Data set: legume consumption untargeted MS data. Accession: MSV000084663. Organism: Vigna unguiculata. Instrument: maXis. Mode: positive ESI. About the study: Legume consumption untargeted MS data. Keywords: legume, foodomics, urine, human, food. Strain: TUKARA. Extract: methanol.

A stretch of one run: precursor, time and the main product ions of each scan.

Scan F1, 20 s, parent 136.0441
91.056 11
92.026 19
92.051 13
94.042 7
94.067 7
107.052 6
109.052 8
119.037 100
120.039 7

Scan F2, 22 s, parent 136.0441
91.055 7
92.026 16
92.051 5
94.040 6
94.066 5
107.051 4
109.053 4
119.037 100
120.041 10

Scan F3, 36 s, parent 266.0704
77.008 10
84.045 15
85.030 46
90.038 8
109.068 6
113.024 4
119.017 100
119.086 7
120.084 7
121.013 8
123.082 7
129.074 4
133.103 7
136.065 13
137.097 12
139.079 8
161.099 5
161.136 7
172.063 8
187.115 4
190.026 4
203.052 4
210.086 6

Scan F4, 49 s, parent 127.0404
109.029 11
127.041 100

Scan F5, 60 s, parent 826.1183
188.073 31
189.077 5
205.100 16
622.030 100
623.033 13

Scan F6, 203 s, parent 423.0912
110.076 4
130.070 4
139.007 6
148.055 5
160.051 4
163.077 12
191.072 100
192.075 7
215.018 6
223.110 4
233.028 36
237.112 8
239.092 6
251.129 5
267.129 4
347.182 5

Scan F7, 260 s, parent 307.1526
80.050 4
92.051 21
93.059 4
108.046 41
109.066 3
123.042 4
123.081 6
125.062 4
126.068 3
141.055 5
154.064 4
155.070 8
156.012 26
156.079 100
169.089 3
173.060 13
218.024 8
230.080 9
245.105 11
307.151 3

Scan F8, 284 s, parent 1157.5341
127.041 2
141.021 2
177.045 1
177.164 1
205.073 2
321.035 1
361.075 4
362.077 2
363.050 2
423.362 5
424.368 1
437.054 1
537.105 12
538.108 2
571.080 1
622.036 1
643.417 8
644.424 4
819.452 34
820.452 13
821.452 4
1157.532 100

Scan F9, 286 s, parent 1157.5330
127.042 2
141.018 4
145.052 2
159.098 2
205.075 2
353.072 2
361.077 3
405.346 6
423.364 10
537.107 11
538.119 3
643.415 10
644.418 4
744.826 2
819.445 31
820.444 9
1157.527 100

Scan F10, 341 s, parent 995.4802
81.073 2
102.057 2
107.087 1
137.059 2
169.050 1
171.034 2
209.081 1
211.065 1
211.104 1
323.140 1
357.145 2
361.076 2
367.156 1
431.192 1
473.237 1
481.367 9
482.374 3
497.263 1
503.229 1
537.107 10
538.119 2
543.285 2
545.250 1
549.254 2
575.306 2
657.396 36
658.401 14
659.415 3
995.480 100

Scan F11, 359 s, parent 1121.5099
95.086 1
109.105 1
115.077 1
127.040 2
145.055 2
159.080 1
177.168 2
203.181 1
241.038 1
269.103 1
269.132 1
281.150 1
309.175 2
361.078 5
362.079 2
405.355 3
423.369 2
424.364 1
425.368 1
515.250 1
532.734 1
537.107 12
538.121 2
539.116 2
556.243 1
607.396 10
608.396 3
615.302 1
622.031 2
636.373 2
783.324 1
783.430 36
784.434 17
785.440 4
1121.512 100

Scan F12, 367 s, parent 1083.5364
127.040 6
141.020 22
145.051 39
159.030 27
163.063 5
177.040 23
177.164 7
179.183 4
189.165 10
191.181 8
201.164 5
203.181 10
205.196 5
207.177 8
215.181 5
217.196 20
218.200 4
229.195 4
257.226 4
261.061 3
269.228 4
317.051 9
335.062 11
353.073 17
365.322 4
405.352 11
406.359 4
407.369 100
408.371 36
409.372 5
423.364 49
424.367 11
425.378 27
426.384 8
441.374 4
567.402 4

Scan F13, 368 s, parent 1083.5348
101.025 3
127.041 4
141.019 20
145.051 31
159.030 24
163.062 4
177.040 17
177.165 8
189.166 9
191.181 8
201.165 4
203.180 8
205.196 5
207.176 5
215.181 4
217.196 21
218.200 4
229.197 4
231.213 4
255.212 4
257.228 4
297.260 4
317.054 7
335.062 8
353.072 15
407.369 100
408.372 35
409.376 5
423.364 14
424.365 3
425.379 27
426.383 9
551.409 3

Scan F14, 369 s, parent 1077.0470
85.030 4
127.041 8
141.020 24
145.051 31
159.030 21
163.061 11
177.040 18
177.166 11
191.181 12
203.181 9
205.199 5
207.176 11
217.197 13
219.049 3
229.197 6
231.213 4
261.061 4
269.231 3
317.054 7
335.061 5
353.072 13
354.084 4
405.352 9
406.354 4
407.368 100
408.370 16
409.376 5
423.363 47
424.365 15
425.378 25
426.385 5
441.372 6
567.404 10
568.406 5
601.405 4
622.026 4

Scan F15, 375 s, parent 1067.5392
123.042 7
123.081 5
127.039 8
141.020 6
145.050 49
159.032 6
163.060 25
163.148 7
177.043 7
177.163 10
181.083 6
183.064 5
189.165 11
191.184 5
197.080 9
201.166 12
203.182 13
205.198 6
209.079 5
217.196 23
219.210 7
229.197 8
237.114 5
255.213 5
267.123 5
271.247 5
303.073 5
407.369 100
408.373 33
423.363 24
424.370 7
425.377 12
517.261 6
551.408 6
567.410 6
622.026 10

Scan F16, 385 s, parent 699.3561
97.067 15
121.065 9
123.043 30
123.081 15
137.059 19
137.096 8
181.084 26
193.084 10
195.100 11
197.078 17
209.082 16
211.104 9
235.133 11
237.115 14
251.130 13
255.122 9
281.134 12
283.121 12
293.139 13
295.148 10
311.147 13
329.157 9
341.163 11
353.151 9
367.176 16
369.190 11
381.189 16
385.183 9
387.201 11
393.193 9
395.172 11
397.190 17
425.217 8
441.212 10
697.345 17
699.352 100

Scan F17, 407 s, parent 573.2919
99.046 11
109.066 10
113.060 10
123.042 35
123.081 16
137.059 26
139.073 9
155.011 21
165.055 13
179.105 8
181.086 28
183.063 11
193.084 17
197.081 13
209.081 10
223.096 9
235.134 14
237.109 12
251.124 14
253.105 9
253.147 12
255.124 22
267.123 9
269.138 12
295.153 14
309.133 8
311.149 9
313.166 13
313.274 100
314.279 27
323.145 8
325.164 9
327.140 12
329.159 25
571.288 13
573.293 8

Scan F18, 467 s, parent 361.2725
94.073 4
97.066 16
102.063 5
107.091 4
109.065 8
109.101 7
110.107 4
111.083 7
113.062 9
123.043 6
123.081 15
133.097 4
137.061 7
163.113 6
169.088 5
179.109 7
197.081 5
233.083 5
359.175 5
359.259 7
361.272 100

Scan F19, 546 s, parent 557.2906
109.101 19
113.061 20
123.043 100
123.083 34
137.058 27
139.075 23
151.075 15
165.092 20
179.070 27
179.109 24
181.085 72
193.086 19
195.100 33
197.078 35
209.079 41
223.096 25
235.131 27
237.111 36
239.127 31
251.125 20
253.102 21
253.141 21
255.120 38
267.124 20
269.139 18
283.116 21
295.117 20
295.153 32
297.130 18
309.134 27
311.147 29
313.169 23
325.164 18
329.159 25
555.280 18
557.294 26

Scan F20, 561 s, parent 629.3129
97.068 19
121.064 21
123.044 70
123.082 26
137.058 38
179.068 19
181.085 62
183.064 32
193.087 30
195.100 32
197.080 46
209.080 49
211.097 19
221.117 20
223.095 22
237.113 28
251.092 19
251.130 29
253.106 25
255.120 41
267.122 31
269.134 19
295.152 17
309.135 19
309.169 27
311.151 23
313.162 34
323.149 21
325.163 23
327.145 18
329.159 100
341.158 43
369.183 16
385.186 29
627.336 20
629.315 19

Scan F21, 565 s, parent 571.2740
97.065 22
109.103 25
123.043 100
123.081 24
137.059 36
139.074 25
165.053 21
179.071 19
181.085 57
183.064 35
193.085 26
195.102 25
197.080 44
209.079 50
221.116 21
235.133 26
237.110 31
251.126 22
253.107 38
255.121 36
267.122 29
271.119 19
283.115 18
293.135 20
295.154 25
297.132 19
311.148 21
313.164 30
323.149 23
325.163 31
329.157 43
369.187 19
381.190 21
568.568 19
569.297 25
571.278 21

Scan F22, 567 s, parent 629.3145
97.065 25
99.046 22
123.043 54
123.081 25
137.058 30
179.070 18
179.106 18
181.086 54
183.064 45
193.086 20
195.101 47
197.079 43
209.080 48
235.133 23
237.111 42
253.108 26
255.121 47
265.105 19
267.123 22
271.116 25
295.117 24
295.154 27
309.130 21
309.171 18
311.149 43
313.164 53
323.147 39
325.131 21
325.164 35
329.160 100
341.160 33
369.190 31
385.184 17
627.300 23
627.334 23
629.319 23

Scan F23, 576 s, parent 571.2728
97.067 20
99.045 21
123.043 100
123.082 36
137.059 49
137.097 28
139.076 20
153.055 20
177.090 21
179.071 33
181.085 77
183.065 27
193.085 25
195.101 49
197.080 59
209.080 39
221.118 28
223.096 33
235.130 21
237.110 49
251.126 28
253.108 26
255.120 41
267.121 35
269.140 25
283.117 24
295.119 23
295.152 29
309.135 20
311.146 32
313.166 43
323.149 19
327.142 27
329.158 76
568.567 24
569.293 20

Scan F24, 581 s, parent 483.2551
95.087 20
109.066 19
109.102 23
119.088 17
121.103 24
123.043 100
123.082 28
123.117 26
137.060 52
137.098 23
137.134 16
139.075 17
151.151 23
165.052 18
165.089 16
177.090 16
179.068 21
179.106 16
181.085 66
183.064 18
193.085 38
195.100 42
197.079 32
209.080 33
221.115 24
223.095 32
237.110 64
251.126 39
253.104 30
255.121 19
267.122 22
293.136 17
293.174 17
295.153 22
481.278 26
483.256 22

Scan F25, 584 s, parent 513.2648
97.067 29
109.103 56
121.101 23
123.044 81
123.081 65
123.119 29
137.059 43
137.098 32
139.076 27
151.078 21
177.090 27
179.069 40
179.106 29
181.085 79
183.062 23
193.081 25
195.102 58
197.080 61
207.098 27
209.079 100
211.099 22
223.095 47
237.112 54
239.092 22
239.125 29
251.093 29
251.127 48
253.104 33
255.122 43
256.268 21
267.123 61
281.138 34
307.153 22
309.128 23
511.253 32
513.265 38

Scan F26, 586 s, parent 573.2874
97.066 35
123.043 73
123.081 45
137.059 54
138.068 19
139.076 27
165.054 27
177.091 31
179.070 31
179.107 21
181.085 73
183.068 20
195.102 40
197.080 44
209.079 30
211.096 26
235.132 23
237.111 51
239.127 20
251.126 31
253.107 22
253.141 29
255.121 49
267.121 24
271.116 20
281.138 21
309.167 21
311.148 29
313.161 36
325.167 27
327.142 19
329.157 100
515.444 23
571.305 26
571.467 87
573.288 25

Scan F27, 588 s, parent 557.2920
97.065 23
109.103 22
121.065 17
123.043 100
123.082 57
137.060 29
138.066 18
139.077 21
151.076 21
153.091 16
179.069 21
179.107 23
181.085 91
183.065 29
193.085 27
195.100 53
197.080 45
209.079 38
211.096 22
223.097 19
235.131 21
237.110 39
239.090 17
251.126 20
253.107 20
255.122 37
267.122 21
269.137 23
271.119 16
295.119 23
295.155 26
297.135 21
311.145 39
313.164 43
329.162 33
557.286 21

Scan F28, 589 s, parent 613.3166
99.046 24
123.042 100
123.082 48
137.058 44
139.075 27
165.055 22
177.092 23
179.070 33
179.105 21
181.085 69
193.086 40
195.101 39
197.080 53
209.080 54
221.116 33
223.094 33
237.111 41
251.128 27
253.106 23
255.120 45
295.118 24
295.154 49
297.133 23
307.152 22
309.131 25
309.168 25
311.147 25
313.166 44
323.152 25
325.161 31
327.142 28
329.159 96
341.158 49
367.171 29
369.189 34
611.312 24

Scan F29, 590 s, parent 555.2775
97.067 29
99.047 20
113.061 31
121.064 23
121.104 22
123.043 100
123.081 57
123.117 26
137.058 59
165.053 26
169.088 22
177.093 28
179.071 25
181.085 88
183.063 28
193.085 24
195.101 47
197.080 47
209.080 36
221.115 23
223.095 38
235.132 23
237.110 53
251.129 36
253.108 22
253.143 21
255.121 27
267.121 27
283.116 22
293.138 20
295.117 42
295.154 48
311.152 44
313.164 43
329.157 22
555.277 35

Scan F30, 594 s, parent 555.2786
97.069 26
109.102 32
113.061 19
121.103 22
123.043 100
123.081 40
123.118 19
137.059 29
137.096 19
139.076 19
163.076 20
165.090 19
179.070 30
179.106 22
181.085 79
193.086 48
195.101 49
197.080 39
207.100 22
209.080 62
211.095 25
223.096 24
237.110 50
251.130 27
253.142 19
255.122 28
267.123 23
269.137 23
277.141 24
293.175 20
295.116 27
295.153 30
309.163 21
311.147 42
313.161 31
329.156 24

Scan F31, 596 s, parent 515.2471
97.066 24
99.046 23
107.087 25
113.059 21
121.064 21
123.043 100
123.081 63
123.118 28
137.059 34
137.097 29
139.076 38
165.092 24
177.089 21
179.067 22
179.108 33
181.086 63
193.085 40
195.100 58
197.080 78
209.079 56
211.095 25
223.095 21
237.112 44
249.108 20
251.128 26
253.106 28
255.121 58
267.121 38
269.138 23
271.115 22
309.132 25
311.146 23
313.164 20
325.165 22
513.259 22
515.246 24

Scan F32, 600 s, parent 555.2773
109.102 36
113.061 29
121.063 27
123.043 100
123.081 69
123.118 27
137.059 42
139.076 28
163.072 24
177.090 47
179.070 30
179.107 28
181.085 69
193.084 38
195.102 41
197.079 53
209.082 54
221.115 30
223.093 26
235.133 28
237.111 75
251.126 48
253.105 31
255.121 35
267.122 36
283.116 25
293.136 29
295.116 28
295.152 61
297.132 25
307.153 26
309.167 26
311.147 47
313.164 36
323.148 25
553.299 28

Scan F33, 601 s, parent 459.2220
95.087 16
97.066 40
99.045 22
101.061 14
109.102 21
113.061 17
121.066 17
121.103 24
123.043 100
123.083 60
123.118 18
125.022 16
125.061 13
125.096 15
137.059 44
137.098 22
138.065 18
139.076 20
151.075 16
165.052 18
179.107 16
181.086 48
183.064 39
193.085 14
195.102 33
197.079 35
209.081 23
211.095 19
223.097 13
235.131 14
237.109 21
255.122 69
269.137 17
309.170 13
329.157 16
457.240 21

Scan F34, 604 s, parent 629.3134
99.045 18
123.043 62
123.083 23
137.058 36
165.054 16
179.068 27
181.085 48
183.063 33
193.085 27
195.101 49
197.080 50
209.080 28
211.096 23
221.116 19
223.095 23
237.111 29
251.127 19
253.106 19
255.123 54
267.123 17
295.153 29
309.131 16
309.167 18
311.149 35
313.161 41
323.146 26
325.165 25
327.144 19
329.158 100
341.158 47
357.153 18
369.185 17
627.303 18
627.334 20
627.498 24
629.319 23

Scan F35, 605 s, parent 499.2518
95.087 19
97.067 35
99.047 19
123.043 100
123.081 66
137.059 51
137.100 39
139.076 30
151.150 20
163.075 19
165.053 23
177.089 32
179.069 43
179.106 26
181.085 80
183.064 22
193.085 28
195.101 22
197.078 40
209.081 35
211.094 25
221.117 26
223.095 47
235.131 36
237.111 61
251.127 34
253.104 24
253.142 24
255.123 58
265.107 22
267.120 20
283.119 23
295.155 48
309.168 19
369.190 21
497.267 34

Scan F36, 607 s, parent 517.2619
95.088 17
97.066 39
99.046 21
111.082 15
113.060 20
123.043 94
123.082 41
124.086 17
125.061 17
137.061 27
137.098 33
151.075 25
165.054 15
169.088 18
177.090 21
179.069 20
179.107 24
181.086 54
183.066 28
195.101 39
197.079 42
209.082 27
211.096 16
235.133 20
237.111 32
251.127 28
253.107 16
253.144 15
255.121 55
267.123 17
271.116 18
295.155 17
515.247 16
515.284 24
515.366 22
515.443 100

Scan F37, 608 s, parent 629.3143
97.066 21
109.103 21
123.043 58
123.082 39
137.059 40
139.077 21
177.091 16
179.107 28
181.085 36
183.063 26
193.084 31
195.099 28
197.078 43
209.080 34
223.094 19
237.111 36
251.129 18
253.105 21
255.122 54
265.107 18
267.122 20
295.151 29
311.148 22
313.163 52
323.147 38
325.161 33
327.144 19
327.180 19
329.158 100
341.159 42
367.173 22
369.187 16
387.200 16
571.505 18
627.333 19
627.527 26

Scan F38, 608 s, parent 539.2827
109.103 6
121.102 5
123.043 12
123.081 11
123.117 7
125.098 4
137.059 5
137.098 6
179.070 5
179.108 4
181.084 11
193.084 7
197.080 7
209.082 7
223.095 4
235.131 4
237.113 6
256.267 5
267.121 6
279.120 5
281.138 6
281.297 20
282.281 100
283.283 21
293.141 9
295.119 6
295.153 7
299.306 18
300.310 4
307.152 5
309.108 5
311.299 5
365.167 5
537.250 4
537.307 5
539.284 5

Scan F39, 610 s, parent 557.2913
97.067 27
123.044 100
123.082 51
124.089 26
137.059 39
137.097 28
139.075 17
179.070 27
181.085 76
183.063 22
191.105 17
193.087 32
195.103 53
197.080 43
209.079 38
211.096 20
223.095 34
235.133 18
237.112 24
239.088 25
251.124 24
253.106 27
253.142 18
255.122 40
267.119 20
269.137 26
281.134 17
295.120 25
295.154 54
297.133 17
309.167 21
311.148 25
313.164 39
329.158 28
555.276 29
557.288 25

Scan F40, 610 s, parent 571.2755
97.067 33
109.102 26
123.043 81
123.083 67
124.089 26
137.059 63
153.055 23
165.053 31
165.091 25
169.086 25
179.070 30
181.084 69
183.064 26
193.087 40
195.101 46
197.081 53
209.079 51
211.097 32
223.097 33
237.111 41
251.091 26
251.127 39
253.103 27
253.140 27
255.121 66
267.122 44
281.139 25
293.141 33
295.156 27
311.148 40
313.164 47
323.147 37
325.165 33
329.156 100
330.162 24
569.295 25
